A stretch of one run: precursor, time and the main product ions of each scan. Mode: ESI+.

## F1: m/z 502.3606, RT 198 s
99.987 [57], 106.050 [52], 111.072 [58], 112.088 [128], 140.073 [61], 148.078 [63], 177.110 [158], 180.102 [95], 200.184 [52], 216.149 [54], 251.041 [69], 328.151 [63], 342.919 [54], 378.188 [54], 418.136 [55], 448.334 [158], 449.330 [60], 466.341 [277], 479.248 [58], 484.359 [161], 488.420 [63], 502.360 [999]

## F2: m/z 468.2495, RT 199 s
183.112 [57], 196.107 [69], 198.106 [125], 211.123 [58], 212.132 [153], 225.130 [61], 269.128 [144], 270.139 [83], 271.141 [133], 283.147 [130], 285.158 [403], 286.163 [130], 300.174 [54], 343.165 [406], 344.173 [999], 345.173 [301], 346.173 [64], 352.043 [65], 410.761 [69], 465.204 [55], 466.234 [355], 468.250 [838]

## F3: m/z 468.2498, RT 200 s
157.097 [62], 170.093 [36], 180.103 [72], 197.107 [36], 198.109 [42], 211.123 [123], 212.131 [76], 269.129 [50], 270.131 [88], 271.142 [146], 283.142 [41], 285.158 [258], 286.163 [100], 287.162 [47], 303.174 [66], 343.161 [170], 344.171 [907], 345.173 [316], 369.204 [37], 465.251 [41], 466.234 [211], 468.250 [999]

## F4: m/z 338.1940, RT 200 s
95.063 [749], 124.072 [577], 163.093 [577], 191.033 [500], 199.069 [596], 200.997 [538], 203.148 [538], 205.103 [557], 217.052 [615], 221.100 [500], 225.134 [538], 229.071 [577], 229.956 [500], 237.138 [596], 282.943 [634], 292.197 [999], 301.153 [615], 305.214 [596], 314.986 [557], 328.204 [711], 330.688 [615], 338.194 [749]

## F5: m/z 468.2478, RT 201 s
211.119 [187], 212.127 [45], 225.137 [80], 226.148 [41], 269.127 [102], 270.135 [57], 271.146 [88], 283.150 [38], 285.159 [287], 286.165 [81], 301.126 [41], 343.164 [186], 344.170 [930], 345.126 [59], 345.175 [192], 346.180 [112], 393.081 [41], 439.971 [39], 449.214 [49], 466.186 [67], 466.238 [306], 468.249 [999]

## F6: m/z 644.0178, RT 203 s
113.071 [98], 130.065 [98], 180.101 [102], 271.966 [98], 288.932 [98], 319.868 [105], 321.215 [98], 353.030 [111], 368.062 [102], 373.173 [102], 409.097 [128], 412.136 [111], 468.034 [102], 549.143 [108], 564.241 [134], 590.919 [95], 593.599 [98], 600.222 [95], 602.033 [160], 625.290 [131], 641.288 [121], 644.014 [999]

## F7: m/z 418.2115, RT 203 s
120.080 [66], 141.069 [40], 143.104 [48], 143.118 [44], 170.998 [44], 222.128 [46], 233.098 [53], 235.121 [117], 249.138 [168], 250.133 [44], 279.110 [54], 293.137 [45], 294.134 [999], 295.137 [250], 296.137 [70], 331.214 [42], 333.059 [46], 388.197 [45], 416.195 [61], 416.245 [55], 416.294 [119], 418.207 [791]

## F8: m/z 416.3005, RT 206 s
85.029 [23], 120.077 [27], 121.105 [27], 124.067 [22], 125.062 [22], 180.109 [27], 201.162 [25], 220.099 [25], 232.112 [23], 233.105 [33], 234.113 [36], 235.121 [137], 248.131 [21], 249.135 [55], 250.143 [32], 293.124 [21], 294.135 [791], 295.138 [75], 396.223 [21], 414.267 [23], 414.296 [36], 416.300 [999]

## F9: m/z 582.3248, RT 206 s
127.089 [93], 159.157 [104], 166.091 [151], 176.938 [84], 180.101 [113], 213.001 [90], 251.169 [104], 255.109 [133], 260.978 [96], 270.162 [84], 270.921 [98], 301.156 [101], 307.166 [101], 410.059 [90], 425.009 [90], 425.402 [153], 431.061 [93], 497.174 [93], 498.900 [101], 522.108 [96], 579.323 [98], 582.328 [999]

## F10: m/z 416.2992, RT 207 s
95.083 [16], 109.099 [19], 125.060 [41], 135.118 [24], 167.104 [19], 174.057 [19], 180.101 [33], 218.093 [17], 219.093 [23], 220.098 [25], 233.104 [27], 235.122 [31], 237.180 [24], 249.139 [32], 279.113 [17], 294.134 [549], 295.137 [52], 301.148 [18], 303.174 [22], 406.736 [16], 414.271 [39], 416.300 [999]

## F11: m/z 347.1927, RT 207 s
86.098 [40], 120.085 [53], 129.101 [44], 139.109 [49], 158.037 [48], 162.089 [45], 177.002 [40], 180.101 [75], 180.148 [36], 183.121 [40], 193.074 [42], 204.103 [252], 213.036 [39], 214.105 [51], 221.974 [36], 222.111 [999], 222.940 [44], 223.117 [125], 224.135 [44], 239.125 [44], 270.912 [47], 329.131 [43]

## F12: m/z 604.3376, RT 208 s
89.060 [89], 133.083 [133], 180.098 [117], 241.085 [100], 252.900 [97], 253.095 [108], 254.875 [86], 301.103 [103], 326.081 [89], 332.165 [89], 481.217 [89], 505.076 [94], 532.828 [122], 551.282 [103], 570.835 [97], 575.582 [103], 601.255 [94], 601.842 [136], 602.262 [89], 602.343 [97], 602.556 [94], 604.334 [999]

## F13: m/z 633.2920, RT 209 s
120.081 [104], 212.098 [102], 312.664 [88], 319.122 [81], 356.943 [81], 376.168 [185], 390.176 [93], 423.980 [88], 450.204 [130], 465.201 [86], 485.214 [83], 508.209 [308], 509.218 [230], 510.212 [243], 528.384 [86], 562.188 [90], 614.243 [81], 615.868 [102], 616.012 [81], 630.243 [83], 631.286 [287], 633.291 [999]

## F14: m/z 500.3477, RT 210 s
120.078 [152], 142.937 [174], 157.112 [94], 160.110 [110], 166.096 [128], 181.103 [171], 182.081 [91], 196.144 [174], 258.141 [104], 267.121 [100], 286.131 [104], 308.923 [143], 358.211 [94], 383.111 [91], 397.125 [97], 401.197 [116], 410.005 [104], 414.053 [91], 427.187 [100], 440.217 [146], 464.327 [171], 500.344 [999]

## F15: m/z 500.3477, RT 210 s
140.064 [136], 161.131 [89], 196.142 [94], 211.104 [59], 213.051 [116], 223.143 [66], 239.123 [66], 261.059 [62], 267.151 [81], 303.162 [91], 312.927 [77], 335.240 [66], 355.207 [88], 375.123 [74], 415.245 [61], 460.068 [61], 461.064 [61], 462.255 [62], 482.332 [187], 483.332 [59], 497.251 [69], 500.348 [999]

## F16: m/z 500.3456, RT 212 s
113.086 [119], 140.064 [140], 160.123 [143], 174.060 [102], 196.145 [122], 202.119 [102], 220.081 [96], 225.124 [99], 286.080 [134], 287.242 [108], 307.690 [96], 314.092 [117], 375.138 [111], 411.860 [102], 418.830 [96], 454.721 [102], 457.102 [99], 460.140 [111], 482.340 [175], 483.335 [128], 497.239 [134], 500.345 [999]

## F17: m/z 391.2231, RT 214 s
84.047 [48], 120.080 [66], 133.854 [42], 149.024 [144], 162.053 [49], 165.057 [42], 168.115 [45], 180.103 [496], 181.105 [75], 248.129 [120], 257.896 [45], 263.148 [55], 266.136 [999], 267.140 [186], 268.104 [48], 272.124 [44], 303.173 [113], 326.180 [54], 343.174 [44], 347.181 [59], 371.258 [69], 389.245 [392]

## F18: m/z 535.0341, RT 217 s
144.084 [61], 180.103 [93], 183.951 [224], 188.073 [276], 189.077 [47], 201.960 [179], 278.988 [72], 293.957 [161], 300.991 [74], 301.980 [104], 302.987 [783], 303.987 [185], 304.979 [56], 311.967 [75], 319.985 [86], 320.990 [59], 347.965 [78], 348.972 [539], 349.973 [75], 483.265 [52], 533.044 [50], 535.035 [999]

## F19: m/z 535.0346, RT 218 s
167.973 [48], 183.950 [189], 188.073 [289], 201.960 [157], 260.979 [41], 278.987 [93], 293.954 [141], 300.975 [47], 301.978 [106], 302.989 [719], 303.987 [103], 304.985 [44], 311.960 [51], 314.977 [44], 319.985 [67], 347.969 [54], 348.976 [396], 349.977 [125], 447.247 [55], 511.254 [51], 533.040 [72], 535.033 [999]

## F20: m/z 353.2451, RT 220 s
100.080 [98], 105.075 [106], 137.130 [103], 141.096 [148], 145.018 [114], 145.100 [178], 155.108 [109], 157.099 [252], 162.117 [98], 185.129 [196], 197.129 [109], 213.160 [93], 220.103 [109], 225.162 [127], 227.185 [90], 253.163 [154], 261.189 [119], 262.112 [183], 285.185 [122], 325.230 [101], 337.263 [106], 353.243 [999]

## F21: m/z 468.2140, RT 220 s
83.060 [69], 130.078 [46], 180.102 [51], 183.117 [44], 194.104 [44], 236.163 [50], 253.194 [58], 285.162 [54], 337.267 [42], 344.172 [145], 344.211 [45], 345.140 [999], 346.142 [185], 417.862 [44], 422.303 [82], 430.147 [75], 442.888 [44], 461.743 [45], 465.232 [46], 465.287 [59], 466.228 [72], 468.217 [182]

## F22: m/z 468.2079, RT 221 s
110.070 [110], 115.034 [75], 156.076 [77], 213.135 [148], 227.114 [86], 285.143 [86], 324.142 [82], 328.145 [82], 337.250 [88], 344.167 [79], 345.094 [101], 345.142 [999], 346.143 [309], 369.156 [115], 369.210 [84], 404.095 [93], 413.315 [71], 422.308 [71], 465.317 [80], 466.226 [134], 466.306 [90], 468.213 [273]

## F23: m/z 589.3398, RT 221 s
164.069 [40], 211.122 [36], 225.137 [23], 343.164 [999], 344.167 [220], 345.170 [20], 464.219 [21], 466.233 [36], 467.242 [45], 587.287 [27]

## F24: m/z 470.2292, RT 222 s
110.072 [50], 147.116 [32], 183.093 [32], 199.120 [32], 212.153 [43], 213.101 [52], 226.112 [36], 238.114 [33], 258.920 [31], 270.136 [32], 303.164 [34], 317.153 [48], 339.177 [36], 345.142 [999], 346.145 [108], 413.305 [30], 442.387 [34], 461.221 [30], 468.220 [44], 468.265 [87], 468.309 [120], 470.228 [239]

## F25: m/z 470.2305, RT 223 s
145.102 [42], 166.084 [51], 180.099 [43], 232.140 [37], 253.200 [38], 267.112 [41], 284.123 [38], 299.138 [41], 309.121 [40], 317.145 [76], 327.130 [55], 344.175 [57], 345.098 [44], 345.144 [999], 346.149 [257], 347.160 [63], 356.101 [42], 422.297 [36], 431.320 [37], 452.216 [37], 468.252 [111], 468.303 [286]

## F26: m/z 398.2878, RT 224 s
117.033 [97], 121.097 [100], 125.082 [164], 136.075 [197], 154.099 [154], 166.088 [234], 167.089 [107], 179.146 [167], 201.162 [124], 206.119 [104], 219.179 [104], 249.131 [110], 304.067 [104], 324.146 [180], 328.165 [177], 339.218 [114], 341.238 [134], 349.161 [124], 355.225 [117], 378.790 [104], 379.162 [104], 398.285 [999]

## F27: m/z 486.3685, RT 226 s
95.059 [40], 112.088 [119], 156.096 [25], 175.142 [47], 181.106 [36], 185.128 [23], 241.146 [28], 253.100 [24], 288.215 [25], 295.096 [23], 325.255 [23], 326.142 [24], 352.067 [26], 360.150 [27], 441.087 [25], 451.235 [34], 468.360 [94], 469.226 [34], 469.357 [33], 472.145 [27], 484.343 [29], 486.369 [999]

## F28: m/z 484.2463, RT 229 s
138.051 [65], 148.087 [60], 152.070 [161], 159.096 [110], 180.098 [122], 185.039 [74], 213.142 [84], 259.136 [77], 271.150 [71], 272.152 [65], 303.167 [158], 331.162 [239], 358.158 [80], 359.162 [999], 360.160 [238], 381.135 [66], 393.663 [63], 395.298 [95], 467.769 [96], 468.342 [92], 482.226 [77], 484.247 [424]

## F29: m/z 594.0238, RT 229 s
89.059 [26], 102.070 [32], 117.093 [28], 133.082 [32], 177.113 [20], 210.115 [21], 211.122 [55], 265.161 [23], 269.124 [38], 343.164 [999], 344.167 [220], 345.169 [55], 466.234 [49], 467.233 [60], 591.321 [523], 592.323 [240]

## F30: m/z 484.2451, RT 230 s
152.070 [91], 166.083 [72], 198.103 [84], 210.116 [93], 253.156 [74], 256.118 [110], 258.132 [78], 271.142 [255], 281.135 [70], 287.152 [93], 289.155 [70], 299.140 [89], 303.174 [131], 331.158 [183], 332.152 [84], 359.161 [999], 360.161 [283], 361.163 [141], 444.242 [74], 462.908 [97], 482.219 [158], 484.242 [373]

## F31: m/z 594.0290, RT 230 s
89.061 [33], 133.086 [35], 136.075 [40], 164.072 [21], 177.112 [35], 180.102 [22], 211.123 [27], 225.140 [24], 226.144 [20], 283.141 [34], 343.163 [999], 344.168 [262], 345.172 [49], 466.231 [90], 467.237 [45], 571.261 [24], 591.320 [530], 592.322 [276]

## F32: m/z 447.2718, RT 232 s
121.066 [56], 138.048 [76], 144.098 [110], 147.113 [60], 150.102 [56], 166.087 [99], 262.145 [80], 280.180 [63], 287.198 [69], 292.168 [61], 305.204 [63], 309.147 [56], 313.206 [63], 313.258 [60], 380.151 [56], 384.104 [56], 395.163 [61], 400.117 [67], 408.184 [73], 427.207 [56], 445.243 [58], 447.269 [999]

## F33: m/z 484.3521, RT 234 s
112.089 [119], 133.084 [51], 142.001 [53], 147.081 [56], 159.119 [53], 187.114 [53], 203.132 [58], 237.107 [58], 239.067 [58], 271.142 [54], 287.140 [63], 299.150 [56], 304.730 [58], 313.078 [53], 362.148 [68], 427.213 [64], 432.309 [63], 451.861 [53], 454.739 [66], 470.745 [53], 482.384 [91], 484.352 [999]

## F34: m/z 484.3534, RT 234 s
84.081 [103], 166.090 [75], 213.162 [72], 231.177 [90], 257.181 [70], 338.122 [81], 359.171 [68], 359.226 [81], 385.307 [125], 386.319 [72], 400.034 [66], 412.355 [88], 420.158 [72], 438.235 [77], 445.225 [86], 446.367 [99], 453.240 [72], 454.178 [77], 468.358 [127], 482.227 [134], 482.315 [70], 484.353 [999]

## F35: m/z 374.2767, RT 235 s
119.086 [37], 121.100 [33], 133.101 [41], 145.099 [56], 147.117 [54], 159.115 [64], 161.131 [31], 171.116 [32], 173.132 [35], 185.131 [48], 199.147 [51], 211.147 [33], 213.161 [114], 241.194 [33], 245.152 [49], 247.167 [37], 261.182 [30], 337.250 [63], 355.262 [999], 356.265 [306], 357.272 [39], 374.279 [95]

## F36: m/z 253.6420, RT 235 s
81.071 [111], 83.091 [116], 95.088 [77], 96.075 [77], 136.041 [92], 143.049 [80], 155.072 [87], 177.086 [295], 189.175 [77], 196.093 [155], 197.103 [135], 201.168 [77], 203.058 [85], 203.098 [150], 206.114 [116], 221.098 [123], 224.126 [999], 233.127 [467], 236.131 [169], 237.078 [102], 242.135 [532], 251.141 [140]

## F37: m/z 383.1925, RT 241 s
133.991 [112], 158.108 [109], 161.126 [102], 165.157 [105], 186.115 [102], 212.156 [134], 214.800 [105], 226.080 [201], 237.148 [115], 246.910 [109], 260.132 [102], 289.145 [115], 295.191 [102], 331.205 [128], 345.115 [140], 348.169 [105], 349.993 [105], 351.168 [999], 352.165 [271], 365.121 [102], 372.154 [112], 383.192 [699]

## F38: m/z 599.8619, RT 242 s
80.056 [197], 87.047 [249], 89.061 [869], 102.068 [413], 124.083 [221], 133.086 [999], 146.092 [327], 148.076 [285], 155.096 [309], 164.100 [184], 166.080 [270], 168.107 [423], 177.111 [771], 180.106 [169], 188.107 [205], 199.124 [257], 201.109 [171], 221.136 [760], 269.133 [283], 287.137 [773], 289.151 [192], 291.172 [210]

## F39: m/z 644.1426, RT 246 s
80.055 [341], 89.062 [548], 133.087 [999], 134.088 [122], 146.095 [341], 155.100 [363], 165.098 [116], 168.106 [132], 177.112 [699], 180.100 [335], 199.128 [216], 221.135 [323], 240.051 [182], 265.167 [197], 283.175 [119], 290.094 [119], 291.831 [135], 303.170 [197], 307.949 [144], 456.209 [219], 537.299 [125], 621.711 [122]

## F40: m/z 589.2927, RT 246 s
211.119 [57], 297.119 [56], 331.166 [60], 332.173 [72], 333.180 [166], 343.164 [999], 344.168 [149], 345.173 [71], 346.191 [225], 347.195 [82], 348.208 [83], 393.208 [68], 406.211 [142], 411.221 [90], 421.231 [83], 462.199 [109], 463.208 [151], 464.179 [56], 464.220 [354], 465.223 [346], 466.231 [136], 587.288 [513]

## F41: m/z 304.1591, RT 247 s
124.074 [145], 125.079 [55], 126.086 [45], 148.075 [999], 149.079 [165], 150.096 [26], 166.085 [550], 167.086 [45], 180.101 [99], 192.067 [41], 214.115 [29], 229.130 [29], 231.145 [58], 243.151 [35], 253.129 [55], 271.141 [64], 273.157 [641], 274.162 [81], 275.170 [27], 283.042 [29], 291.170 [274], 299.137 [71]

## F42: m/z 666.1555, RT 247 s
80.057 [276], 87.045 [175], 89.061 [999], 102.071 [196], 117.087 [168], 124.082 [357], 133.085 [931], 146.092 [168], 155.099 [456], 166.080 [172], 168.109 [146], 177.113 [359], 188.103 [170], 199.123 [423], 219.117 [158], 221.140 [321], 243.149 [180], 254.141 [158], 265.164 [267], 299.140 [168], 309.186 [208], 663.355 [158]

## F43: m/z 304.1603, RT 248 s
124.077 [147], 125.086 [83], 138.091 [86], 148.074 [999], 149.080 [186], 166.086 [537], 180.100 [87], 184.112 [69], 214.107 [75], 215.115 [252], 227.119 [70], 228.121 [174], 229.136 [62], 230.137 [152], 240.105 [69], 243.148 [778], 244.147 [124], 271.143 [162], 273.157 [405], 274.162 [76], 291.172 [218], 292.163 [72]

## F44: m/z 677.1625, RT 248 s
80.059 [167], 87.046 [208], 89.061 [603], 124.081 [500], 133.084 [999], 146.092 [227], 155.098 [376], 166.084 [121], 168.108 [277], 177.115 [392], 178.112 [100], 180.106 [138], 190.120 [227], 199.124 [469], 210.119 [126], 221.137 [750], 232.128 [106], 243.147 [264], 265.165 [234], 309.182 [108], 498.563 [113], 659.351 [108]

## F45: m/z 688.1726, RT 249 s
80.057 [185], 87.047 [223], 89.061 [672], 90.064 [90], 102.069 [379], 107.071 [102], 117.096 [124], 124.083 [110], 133.085 [999], 146.094 [280], 155.104 [126], 166.086 [201], 168.104 [158], 177.111 [397], 188.110 [86], 199.121 [225], 221.137 [275], 243.154 [199], 265.161 [234], 268.093 [88], 309.189 [99], 311.202 [93]

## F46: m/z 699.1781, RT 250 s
80.058 [224], 87.046 [147], 89.061 [710], 102.070 [243], 124.080 [352], 133.084 [999], 166.092 [197], 175.096 [224], 177.113 [652], 178.110 [115], 199.127 [273], 221.138 [437], 243.154 [128], 283.180 [169], 293.170 [131], 309.199 [166], 327.204 [117], 331.699 [131], 599.360 [123], 672.686 [136], 679.549 [128], 697.673 [126]

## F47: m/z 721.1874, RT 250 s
80.056 [183], 87.046 [154], 89.061 [584], 102.069 [269], 107.071 [105], 117.090 [210], 124.080 [219], 133.085 [999], 134.092 [89], 146.093 [101], 175.098 [89], 177.109 [426], 190.115 [89], 199.124 [365], 208.093 [88], 212.134 [237], 221.134 [374], 222.139 [105], 243.153 [240], 265.166 [251], 279.831 [109], 287.167 [106]

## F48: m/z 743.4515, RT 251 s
87.046 [84], 89.061 [704], 102.069 [216], 117.090 [92], 124.080 [140], 133.086 [999], 134.088 [62], 146.091 [70], 155.101 [73], 166.087 [85], 168.106 [97], 177.113 [597], 199.124 [243], 219.118 [101], 221.136 [376], 243.153 [227], 254.142 [79], 256.821 [65], 265.140 [71], 265.164 [87], 355.254 [68], 741.935 [88]

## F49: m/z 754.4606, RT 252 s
80.058 [159], 87.045 [225], 89.061 [816], 102.070 [268], 117.093 [103], 124.080 [157], 131.069 [97], 133.085 [999], 134.091 [94], 146.093 [160], 155.099 [147], 168.106 [132], 177.111 [472], 188.103 [151], 190.120 [231], 199.125 [251], 210.116 [118], 221.136 [402], 234.142 [97], 243.150 [246], 265.160 [296], 287.173 [114]

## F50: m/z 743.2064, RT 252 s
80.055 [112], 89.061 [782], 102.068 [182], 124.079 [242], 133.084 [999], 146.093 [132], 168.105 [141], 175.097 [162], 177.112 [679], 180.092 [107], 190.123 [251], 199.106 [144], 199.124 [324], 212.131 [144], 221.137 [205], 243.151 [135], 265.165 [251], 287.140 [123], 355.258 [155], 703.406 [114], 740.427 [107], 741.677 [153]

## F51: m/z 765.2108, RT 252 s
80.057 [89], 87.044 [95], 89.061 [979], 102.067 [215], 117.090 [133], 124.083 [153], 131.069 [183], 133.086 [999], 146.092 [257], 155.100 [170], 168.108 [152], 177.112 [639], 178.116 [124], 190.121 [87], 199.124 [212], 212.130 [107], 221.138 [446], 232.128 [86], 243.153 [165], 265.157 [144], 287.681 [103], 309.190 [84]

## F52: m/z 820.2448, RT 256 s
80.057 [195], 87.046 [120], 89.061 [999], 102.068 [140], 117.089 [107], 124.079 [272], 131.072 [135], 133.085 [490], 134.088 [95], 144.078 [91], 146.093 [88], 155.097 [322], 177.112 [674], 199.122 [319], 221.133 [306], 243.148 [347], 359.224 [91], 397.254 [94], 553.256 [92], 636.375 [83], 714.413 [104], 818.710 [77]

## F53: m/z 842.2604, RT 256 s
80.055 [95], 87.045 [230], 89.061 [498], 102.068 [150], 117.091 [192], 124.080 [289], 131.069 [95], 133.085 [999], 144.078 [114], 146.093 [169], 155.098 [202], 168.106 [130], 177.110 [769], 190.119 [145], 199.123 [289], 221.137 [537], 243.149 [289], 254.140 [83], 265.161 [177], 276.158 [81], 277.094 [83], 309.186 [127]

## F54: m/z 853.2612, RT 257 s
80.056 [224], 87.046 [255], 89.061 [889], 124.079 [136], 131.070 [101], 133.086 [999], 134.088 [135], 146.093 [77], 155.105 [96], 159.098 [77], 168.106 [130], 175.097 [88], 177.113 [433], 190.116 [79], 199.119 [88], 221.136 [272], 243.151 [167], 265.164 [248], 309.188 [117], 353.232 [80], 617.370 [86], 851.749 [93]

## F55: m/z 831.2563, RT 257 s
87.046 [255], 89.061 [698], 102.068 [140], 117.090 [146], 124.081 [297], 131.070 [151], 133.085 [999], 146.093 [332], 155.096 [241], 168.104 [117], 177.109 [582], 190.118 [104], 199.125 [175], 212.135 [111], 221.136 [408], 234.142 [215], 243.155 [226], 429.258 [126], 447.656 [115], 587.307 [111], 588.326 [126], 829.717 [106]

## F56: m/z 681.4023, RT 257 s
80.057 [140], 87.045 [177], 89.061 [999], 102.068 [307], 117.091 [105], 124.080 [369], 133.085 [955], 144.076 [101], 146.093 [310], 155.098 [244], 166.089 [92], 168.105 [207], 175.092 [71], 177.111 [662], 190.119 [145], 199.124 [189], 210.115 [75], 221.136 [337], 232.128 [71], 243.147 [131], 265.161 [91], 678.586 [87]

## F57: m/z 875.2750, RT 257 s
87.046 [137], 89.060 [666], 102.069 [112], 117.091 [158], 124.081 [152], 133.085 [999], 134.085 [68], 146.092 [134], 155.097 [79], 161.116 [96], 166.091 [110], 175.095 [129], 177.109 [688], 190.120 [84], 199.122 [287], 212.129 [102], 221.135 [354], 243.149 [272], 265.162 [189], 287.173 [129], 309.185 [144], 529.320 [73]

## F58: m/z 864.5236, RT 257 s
80.055 [90], 87.045 [379], 89.061 [857], 102.069 [98], 117.091 [330], 124.082 [224], 131.067 [120], 133.085 [814], 146.095 [214], 155.101 [148], 168.104 [148], 177.111 [999], 190.119 [137], 199.120 [219], 219.119 [113], 221.136 [550], 232.121 [102], 243.151 [239], 265.159 [370], 276.160 [97], 309.184 [93], 362.217 [118]

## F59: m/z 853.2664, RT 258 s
87.045 [496], 89.061 [999], 117.095 [297], 124.081 [192], 133.086 [780], 134.095 [149], 146.094 [365], 155.098 [201], 177.111 [656], 178.115 [101], 199.123 [122], 221.134 [345], 233.065 [107], 243.147 [199], 251.074 [208], 265.167 [208], 265.832 [98], 287.183 [107], 309.189 [238], 327.197 [135], 562.325 [98], 661.384 [157]

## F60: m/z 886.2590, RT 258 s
80.057 [90], 89.061 [831], 102.066 [211], 113.058 [90], 115.073 [85], 117.093 [336], 124.079 [301], 133.085 [999], 134.089 [110], 155.099 [214], 168.099 [94], 175.098 [118], 177.108 [492], 199.124 [232], 212.127 [81], 221.135 [174], 243.149 [108], 265.165 [315], 309.188 [84], 315.189 [131], 736.929 [83], 886.253 [390]

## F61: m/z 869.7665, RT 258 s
80.056 [143], 87.046 [335], 89.060 [785], 102.067 [140], 124.079 [165], 131.069 [138], 133.085 [999], 134.088 [209], 155.096 [180], 168.105 [148], 177.109 [723], 190.119 [150], 199.126 [140], 212.130 [194], 221.139 [409], 234.143 [145], 243.157 [217], 265.157 [177], 276.159 [140], 334.199 [118], 353.212 [148], 797.650 [118]

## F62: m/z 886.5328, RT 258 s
80.057 [116], 87.046 [185], 89.060 [999], 102.068 [262], 117.090 [110], 124.079 [257], 133.085 [993], 146.090 [171], 155.098 [175], 159.095 [127], 161.116 [110], 168.107 [309], 175.092 [145], 177.110 [672], 219.120 [99], 221.136 [568], 243.148 [501], 265.160 [504], 287.175 [275], 331.197 [119], 353.207 [107], 885.011 [184]

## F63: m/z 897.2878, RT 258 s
80.057 [228], 87.046 [180], 89.061 [929], 102.067 [358], 124.078 [342], 131.068 [151], 133.084 [999], 134.087 [202], 146.091 [200], 155.095 [290], 166.087 [156], 175.093 [130], 177.109 [657], 221.136 [744], 243.146 [448], 265.162 [248], 270.845 [123], 309.180 [140], 324.198 [130], 494.292 [116], 529.324 [121], 895.766 [169]

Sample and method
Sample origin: Homo sapiens
Mass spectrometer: impact
Sample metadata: method: C18 reverse phase, ESI positive, Maxis Impact HD; time: day 0; material: feces; clinical group: healthy; extract: ethanol-water (9:1)
Study: Malawi Legume Study
Tags: Stool, metabolomics
